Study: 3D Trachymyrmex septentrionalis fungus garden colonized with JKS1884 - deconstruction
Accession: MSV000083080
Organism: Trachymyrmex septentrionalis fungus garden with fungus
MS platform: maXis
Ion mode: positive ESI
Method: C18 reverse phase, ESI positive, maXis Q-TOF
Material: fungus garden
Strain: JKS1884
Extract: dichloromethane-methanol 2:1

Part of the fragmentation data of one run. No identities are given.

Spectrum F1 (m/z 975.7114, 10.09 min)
975.7124 = 100
685.4665 = 52
845.5752 = 45
815.6013 = 41
686.4669 = 28
699.4798 = 26
846.5796 = 22
816.6053 = 21
811.5734 = 19
801.5851 = 18
661.4648 = 17
829.6162 = 16
673.4634 = 16
501.3534 = 15
725.4978 = 12
813.5968 = 12
683.4842 = 11
797.5901 = 11

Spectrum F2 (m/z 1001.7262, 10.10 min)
1001.7344 = 100
661.4664 = 73
841.6220 = 37
913.6446 = 34
839.6057 = 31
265.1408 = 31
325.2108 = 28
653.4716 = 26
717.5041 = 25
339.1931 = 24
840.6138 = 24
711.4835 = 24
337.1743 = 23
561.3751 = 23
533.3708 = 22
649.4670 = 22
229.0793 = 21
751.5218 = 21

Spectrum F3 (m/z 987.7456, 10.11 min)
987.7382 = 100
857.6103 = 80
985.7267 = 79
703.4785 = 75
701.4645 = 50
855.5944 = 43
858.6092 = 40
685.4733 = 34
839.6062 = 31
704.4777 = 27
713.4814 = 25
705.4871 = 22
501.3506 = 19
643.4508 = 18
673.4745 = 17
631.3939 = 17
715.4640 = 17
619.3895 = 17

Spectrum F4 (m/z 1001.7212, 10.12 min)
1001.7271 = 100
661.4622 = 67
325.2080 = 49
717.4916 = 43
841.6182 = 40
697.4711 = 38
711.4865 = 37
913.6305 = 37
489.3533 = 31
871.5940 = 30
699.4731 = 29
914.6381 = 29
751.5056 = 28
753.5209 = 27
207.0980 = 26
839.6169 = 26
687.4847 = 24
805.6080 = 24

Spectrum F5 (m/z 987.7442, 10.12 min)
987.7502 = 100
857.6058 = 75
985.7325 = 73
855.5951 = 41
858.6211 = 39
727.4700 = 37
701.4589 = 36
703.4793 = 33
839.6102 = 27
686.4785 = 23
687.4829 = 22
685.4916 = 22
856.5939 = 22
405.2243 = 20
685.4625 = 18
717.4993 = 17
319.2195 = 17
253.0668 = 17

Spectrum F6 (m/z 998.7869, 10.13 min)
325.2080 = 100
841.6144 = 94
913.6340 = 85
871.5938 = 68
337.1681 = 65
839.6239 = 63
751.5079 = 61
699.4852 = 57
181.0450 = 57
339.1893 = 53
783.6017 = 49
697.4642 = 49
725.5018 = 49
914.6398 = 49
805.5916 = 48
641.4343 = 47
687.4805 = 43
933.6992 = 40

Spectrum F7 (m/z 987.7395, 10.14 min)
985.7339 = 100
857.6106 = 87
855.5941 = 54
727.4795 = 50
856.5922 = 50
858.6177 = 47
717.4871 = 34
728.4789 = 32
541.3530 = 31
702.4684 = 29
701.4612 = 25
839.5964 = 24
687.4748 = 23
703.4814 = 19
898.6471 = 18
319.2234 = 17
729.5055 = 17
713.4960 = 17

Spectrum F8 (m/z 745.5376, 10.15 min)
433.3062 = 100
657.4443 = 42
434.3053 = 31
658.4528 = 18
335.2177 = 13
492.3176 = 10
745.5453 = 7
247.1311 = 7
317.2064 = 6
659.4532 = 6
505.3304 = 6
617.4207 = 5
629.4457 = 4
727.5394 = 4
451.3227 = 3
547.3834 = 3
435.3196 = 3
728.5177 = 3

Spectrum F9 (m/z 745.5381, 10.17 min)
433.3071 = 100
434.3104 = 31
657.4476 = 27
492.3206 = 19
335.2182 = 14
658.4525 = 12
745.5314 = 9
505.3247 = 9
727.5300 = 7
728.5330 = 6
435.3144 = 6
247.1318 = 5
317.2072 = 5
493.3279 = 5
659.4609 = 4
617.4138 = 4
506.3232 = 4
449.2985 = 4

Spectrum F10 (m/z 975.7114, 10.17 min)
801.5841 = 100
975.7116 = 66
685.4702 = 62
802.5947 = 59
713.4971 = 53
699.4750 = 33
845.5737 = 32
973.7548 = 28
714.4961 = 27
815.6077 = 25
489.3584 = 23
661.4615 = 23
686.4792 = 20
773.5280 = 19
846.5756 = 19
783.5881 = 19
700.4872 = 19
701.4892 = 19

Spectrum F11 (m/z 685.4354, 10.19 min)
685.4349 = 100

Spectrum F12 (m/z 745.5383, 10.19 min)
433.3082 = 100
434.3086 = 24
616.4467 = 24
492.3196 = 20
505.3259 = 16
617.4454 = 14
617.4266 = 14
685.4388 = 11
335.2190 = 10
506.3313 = 10
657.4471 = 9
745.5303 = 8
615.4415 = 7
727.5240 = 6
491.3219 = 6
317.2111 = 6
435.3102 = 6
561.3835 = 5

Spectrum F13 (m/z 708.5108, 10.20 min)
551.3278 = 100
495.2639 = 95
607.3894 = 90
663.4537 = 59
552.3312 = 37
608.3946 = 36
496.2685 = 28
664.4561 = 26
439.2019 = 17
609.3962 = 9
553.3345 = 8
665.4575 = 5
497.2718 = 5
440.2046 = 4

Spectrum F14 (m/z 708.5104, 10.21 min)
551.3280 = 100
495.2653 = 89
607.3893 = 85
663.4525 = 48
552.3315 = 31
608.3927 = 30
496.2687 = 27
664.4570 = 23
439.2017 = 17
609.3968 = 7
553.3354 = 7
665.4604 = 5
440.2058 = 4
497.2716 = 4

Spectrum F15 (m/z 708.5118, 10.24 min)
551.3263 = 100
495.2620 = 90
607.3900 = 81
663.4520 = 47
552.3303 = 36
608.3917 = 35
496.2668 = 27
664.4556 = 22
439.2000 = 19
553.3318 = 8
609.3956 = 6
665.4572 = 6
440.2030 = 5
497.2707 = 5
383.1400 = 3

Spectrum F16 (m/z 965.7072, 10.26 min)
877.6179 = 100
878.6209 = 54
725.4979 = 51
965.7087 = 51
765.5300 = 45
653.4711 = 35
947.6955 = 33
748.5231 = 31
335.2191 = 31
726.5012 = 30
836.6093 = 29
764.5968 = 28
766.5350 = 27
707.4880 = 27
485.3592 = 26
749.5275 = 25
317.2049 = 24
573.3749 = 24

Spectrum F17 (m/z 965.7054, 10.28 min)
877.6166 = 100
765.5293 = 72
965.7070 = 66
725.4940 = 61
878.6215 = 58
335.2160 = 57
748.5200 = 48
613.4075 = 47
653.4738 = 35
684.4927 = 34
573.3791 = 34
859.5976 = 34
669.4689 = 31
724.5275 = 30
860.6161 = 27
749.5242 = 27
781.5516 = 26
614.4096 = 26

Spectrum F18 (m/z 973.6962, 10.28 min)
701.4903 = 100
461.3586 = 64
973.6896 = 50
885.6038 = 49
702.4974 = 44
671.4783 = 43
886.6033 = 36
769.5171 = 35
549.3741 = 33
240.0581 = 33
684.4880 = 31
683.4872 = 31
740.5914 = 30
353.1541 = 29
857.6154 = 28
449.2841 = 27
541.3841 = 27
768.5152 = 27

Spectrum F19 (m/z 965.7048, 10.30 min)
749.4953 = 100
837.5863 = 89
877.6174 = 81
750.4998 = 54
838.5892 = 50
965.7049 = 44
819.5747 = 41
725.4948 = 40
878.6212 = 39
335.2186 = 35
820.5842 = 27
685.4618 = 27
653.4671 = 26
613.4078 = 25
765.4885 = 24
525.3486 = 22
737.4985 = 21
669.4702 = 20

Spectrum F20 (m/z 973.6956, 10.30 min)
701.4915 = 100
769.5186 = 95
973.6960 = 72
461.3566 = 54
885.6154 = 50
702.5019 = 50
839.6002 = 41
673.4686 = 41
886.6089 = 40
541.3853 = 38
768.5073 = 38
240.0596 = 35
770.5339 = 33
687.4780 = 33
391.2847 = 32
335.2205 = 31
740.6024 = 30
549.3745 = 30

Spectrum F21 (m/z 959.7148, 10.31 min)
959.7157 = 100
829.5820 = 60
957.7007 = 60
799.6042 = 45
797.6020 = 34
685.4764 = 30
717.4882 = 25
725.4886 = 23
813.6121 = 22
830.5740 = 22
699.4799 = 21
377.2723 = 21
391.2775 = 19
686.4659 = 19
673.4562 = 18
800.6010 = 18
869.6093 = 18
811.5867 = 17

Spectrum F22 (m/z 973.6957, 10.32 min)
701.4948 = 100
973.6957 = 69
769.5209 = 69
461.3559 = 64
885.6057 = 58
839.5980 = 55
377.2669 = 52
857.6151 = 50
181.0467 = 48
449.2881 = 45
740.5854 = 42
353.1566 = 41
702.4928 = 40
770.5227 = 35
477.3531 = 34
771.5641 = 33
683.4835 = 33
549.3761 = 32

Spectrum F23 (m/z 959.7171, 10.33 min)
959.7130 = 100
829.5779 = 69
957.6934 = 69
685.4689 = 54
797.5844 = 52
717.4932 = 43
815.5999 = 40
799.6137 = 33
686.4763 = 29
643.4568 = 28
813.5888 = 25
830.5892 = 24
827.5786 = 22
613.4810 = 21
816.6049 = 21
501.3452 = 20
811.5864 = 20
391.2832 = 20

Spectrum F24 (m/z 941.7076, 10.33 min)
853.6122 = 100
941.7025 = 79
854.6210 = 57
923.6965 = 23
335.2179 = 21
855.6198 = 20
924.7030 = 17
852.6071 = 15
701.4868 = 12
505.2796 = 12
851.5940 = 12
629.4704 = 12
823.5964 = 11
939.7355 = 10
771.5728 = 9
240.0625 = 9
461.3640 = 9
825.6204 = 9

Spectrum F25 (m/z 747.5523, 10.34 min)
433.3097 = 100
617.4160 = 75
434.3140 = 29
618.4226 = 28
747.5507 = 21
207.0967 = 14
431.2876 = 13
615.3937 = 10
378.3268 = 9
616.4049 = 9
206.0918 = 8
729.5526 = 7
300.3295 = 7
435.3257 = 7
451.2730 = 6
505.3424 = 6
335.2115 = 5
319.2213 = 5

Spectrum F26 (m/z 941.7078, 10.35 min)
853.6182 = 100
941.7076 = 70
854.6177 = 59
923.6973 = 28
335.2194 = 25
629.4764 = 25
924.7021 = 21
851.6042 = 18
461.3589 = 17
701.4962 = 14
855.6230 = 13
630.4759 = 11
852.6083 = 11
812.6149 = 11
771.5690 = 11
688.4889 = 11
939.6891 = 9
811.5964 = 9

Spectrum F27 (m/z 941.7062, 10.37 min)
853.6172 = 100
941.7056 = 85
854.6229 = 52
335.2186 = 37
851.6026 = 33
629.4744 = 31
923.6985 = 29
852.6081 = 28
701.4922 = 20
939.6932 = 17
924.6961 = 17
630.4766 = 16
240.0601 = 14
333.2032 = 13
461.3596 = 13
855.6223 = 12
741.5402 = 12
841.6316 = 11

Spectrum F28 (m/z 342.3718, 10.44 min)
254.2822 = 100
272.2936 = 72
282.3091 = 50
340.3903 = 32
255.2871 = 25
184.2046 = 16
256.2895 = 16
273.2972 = 14
240.2681 = 12
128.1450 = 11
226.2512 = 10
170.1911 = 10
216.2310 = 8
283.3173 = 7
311.3580 = 6
298.3490 = 6
300.3297 = 6
310.3463 = 6

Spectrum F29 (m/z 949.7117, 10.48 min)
949.7144 = 100
861.6240 = 90
862.6252 = 62
931.7146 = 35
863.6247 = 26
932.7195 = 24
637.4775 = 22
809.5980 = 22
820.6403 = 21
780.5872 = 21
696.5087 = 21
819.6177 = 16
723.5116 = 16
319.2194 = 15
317.2168 = 15
797.5847 = 15
335.2233 = 14
485.3576 = 14

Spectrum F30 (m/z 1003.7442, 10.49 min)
1003.7430 = 100
342.3716 = 45
874.6143 = 24
839.6099 = 24
873.6039 = 23
809.5950 = 23
689.5101 = 23
715.5069 = 21
717.5283 = 20
343.3721 = 20
687.4825 = 18
714.5042 = 18
727.5117 = 17
711.5017 = 17
655.4949 = 17
1001.7191 = 16
740.5154 = 16
784.6229 = 16
